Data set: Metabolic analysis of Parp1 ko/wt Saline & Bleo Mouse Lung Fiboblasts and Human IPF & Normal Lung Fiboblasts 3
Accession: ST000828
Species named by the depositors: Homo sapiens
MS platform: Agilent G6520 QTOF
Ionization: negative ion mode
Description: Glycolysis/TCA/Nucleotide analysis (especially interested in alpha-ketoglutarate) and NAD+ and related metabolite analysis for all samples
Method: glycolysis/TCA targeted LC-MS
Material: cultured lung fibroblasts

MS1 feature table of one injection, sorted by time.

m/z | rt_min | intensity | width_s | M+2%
279.229 | 31.03 | 6.0e2 | 16 | -
209.070 | 31.04 | 7.7e2 | 8 | -
176.986 | 31.06 | 9.0e2 | 46 | -
199.169 | 31.06 | 8.3e2 | 23 | -
908.057 | 31.09 | 1.3e3 | 10 | -
330.917 | 31.09 | 1.1e3 | 17 | -
121.031 | 31.13 | 1.1e3 | 14 | -
305.019 | 31.13 | 7.4e2 | 11 | -
469.942 | 31.13 | 6.0e2 | 46 | -
345.087 | 31.14 | 6.8e2 | 26 | -
312.907 | 31.16 | 8.4e2 | 9 | -
116.928 | 31.16 | 7.2e2 | 27 | -
288.908 | 31.16 | 6.4e2 | 22 | -
152.933 | 31.18 | 7.0e2 | 20 | -
265.149 | 31.19 | 7.6e2 | 23 | -
709.943 | 31.19 | 7.0e2 | 24 | -
211.061 | 31.19 | 6.0e2 | 26 | -
286.910 | 31.21 | 9.2e2 | 42 | -
299.001 | 31.21 | 8.3e2 | 25 | -
723.485 | 31.21 | 7.7e2 | 22 | -
715.974 | 31.21 | 7.1e2 | 14 | -
235.178 | 31.26 | 1.3e3 | 29 | -
330.915 | 31.28 | 8.1e2 | 11 | -
130.087 | 31.28 | 7.0e2 | 32 | -
269.243 | 31.28 | 6.3e2 | 10 | -
284.266 | 31.29 | 1.5e3 | 65 | -
1007.998 | 31.29 | 9.8e2 | 26 | -
271.160 | 31.29 | 7.2e2 | 31 | -
277.044 | 31.29 | 6.3e2 | 21 | -
293.178 | 31.31 | 6.8e2 | 6 | -
151.053 | 31.31 | 6.8e2 | 36 | -
316.062 | 31.31 | 6.2e2 | 25 | -
195.906 | 31.33 | 7.2e2 | 46 | -
195.031 | 31.33 | 7.1e2 | 36 | -
757.983 | 31.34 | 6.7e2 | 7 | -
271.155 | 31.34 | 6.0e2 | 8 | -
305.022 | 31.36 | 8.1e2 | 10 | -
223.021 | 31.36 | 7.1e2 | 28 | -
312.909 | 31.38 | 6.9e2 | 16 | -
249.972 | 31.38 | 6.3e2 | 19 | -
417.074 | 31.41 | 9.6e2 | 30 | -
487.302 | 31.41 | 6.7e2 | 19 | -
173.957 | 31.43 | 8.3e2 | 37 | -
357.931 | 31.44 | 7.7e2 | 11 | -
316.061 | 31.44 | 7.2e2 | 20 | -
435.081 | 31.44 | 6.9e2 | 17 | -
709.943 | 31.44 | 6.8e2 | 27 | -
347.009 | 31.44 | 6.6e2 | 34 | -
994.028 | 31.46 | 6.2e2 | 63 | -
325.015 | 31.49 | 8.1e2 | 39 | -
174.954 | 31.49 | 7.3e2 | 19 | -
725.500 | 31.51 | 1.1e3 | 72 | -
271.156 | 31.51 | 6.5e2 | 21 | -
312.174 | 31.51 | 6.1e2 | 5 | -
339.031 | 31.54 | 7.5e2 | 24 | -
121.030 | 31.56 | 1.0e3 | 6 | -
345.088 | 31.56 | 8.6e2 | 15 | -
603.962 | 31.56 | 6.2e2 | 5 | -
711.970 | 31.56 | 5.9e2 | 20 | -
116.925 | 31.58 | 7.6e2 | 7 | -
234.002 | 31.58 | 6.6e2 | 7 | -
286.909 | 31.59 | 1.1e3 | 16 | -
303.229 | 31.59 | 6.1e2 | 16 | -
725.998 | 31.61 | 7.3e2 | 13 | -
183.004 | 31.61 | 6.7e2 | 17 | -
299.004 | 31.61 | 6.5e2 | 20 | -
757.976 | 31.61 | 6.2e2 | 16 | -
710.465 | 31.63 | 7.3e2 | 35 | -
293.178 | 31.63 | 6.7e2 | 13 | -
248.043 | 31.64 | 1.6e3 | 13 | -
209.933 | 31.64 | 6.8e2 | 15 | -
143.106 | 31.68 | 1.6e3 | 220 | -
293.176 | 31.68 | 8.6e2 | 19 | -
330.917 | 31.68 | 8.3e2 | 27 | -
152.933 | 31.68 | 6.3e2 | 24 | -
208.071 | 31.69 | 1.4e3 | 120 | -
253.216 | 31.69 | 1.2e3 | 47 | -
305.017 | 31.69 | 7.3e2 | 18 | -
209.065 | 31.69 | 6.4e2 | 20 | -
152.935 | 31.71 | 5.9e2 | 41 | -
284.266 | 31.73 | 1.4e3 | 80 | -
151.049 | 31.73 | 6.9e2 | 8 | -
710.964 | 31.73 | 5.9e2 | 40 | -
136.931 | 31.74 | 9.4e2 | 16 | -
723.482 | 31.74 | 7.8e2 | 37 | -
423.089 | 31.76 | 8.5e2 | 29 | -
250.039 | 31.79 | 6.7e2 | 37 | -
897.008 | 31.79 | 6.6e2 | 7 | -
130.089 | 31.79 | 6.1e2 | 9 | -
982.316 | 31.79 | 6.1e2 | 6 | -
116.971 | 31.81 | 1.6e3 | 69 | -
724.487 | 31.81 | 1.2e3 | 120 | -
157.086 | 31.81 | 6.9e2 | 6 | -
908.052 | 31.83 | 1.4e3 | 140 | -
177.038 | 31.83 | 8.5e2 | 60 | -
195.035 | 31.83 | 6.4e2 | 9 | -
312.907 | 31.83 | 6.2e2 | 57 | -
723.972 | 31.84 | 6.7e2 | 9 | -
116.927 | 31.86 | 1.0e3 | 8 | -
209.065 | 31.88 | 7.4e2 | 8 | -
